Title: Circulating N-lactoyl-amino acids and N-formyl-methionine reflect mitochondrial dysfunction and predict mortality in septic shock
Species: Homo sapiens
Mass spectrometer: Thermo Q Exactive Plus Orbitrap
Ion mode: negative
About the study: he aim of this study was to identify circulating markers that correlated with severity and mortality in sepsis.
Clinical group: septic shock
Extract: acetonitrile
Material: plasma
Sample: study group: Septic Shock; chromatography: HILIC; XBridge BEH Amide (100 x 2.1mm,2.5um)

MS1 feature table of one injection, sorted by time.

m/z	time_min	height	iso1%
813.016	6.21	1.4e5	-
101.011	6.21	1.2e5	-
691.193	6.21	1.1e5	-
961.048	6.23	8.5e5	-
537.017	6.23	7.7e5	-
70.340	6.23	7.6e5	-
780.000	6.23	7.5e5	-
873.985	6.23	7.0e5	-
832.984	6.23	6.0e5	55
533.991	6.23	6.0e5	-
717.044	6.23	5.9e5	-
803.962	6.23	5.4e5	-
944.006	6.23	5.3e5	-
914.987	6.23	5.1e5	-
669.479	6.23	5.1e5	-
606.971	6.23	4.5e5	-
739.502	6.23	4.4e5	-
710.481	6.23	4.3e5	57
860.996	6.23	4.3e5	-
897.945	6.23	3.9e5	-
647.972	6.23	3.9e5	-
729.975	6.23	3.8e5	-
76.257	6.23	3.8e5	-
628.478	6.23	3.6e5	-
79.452	6.23	3.5e5	-
155.033	6.23	3.5e5	-
619.020	6.23	3.5e5	-
966.959	6.23	3.3e5	-
856.944	6.23	2.7e5	-
96.759	6.23	2.5e5	-
595.492	6.23	2.3e5	-
845.466	6.23	2.2e5	-
565.969	6.23	2.1e5	-
70.451	6.23	1.7e5	-
328.000	6.23	1.4e5	-
532.983	6.25	7.8e5	-
305.199	6.25	4.8e5	-
688.973	6.25	4.7e5	-
223.130	6.25	3.5e5	-
884.956	6.25	3.2e5	-
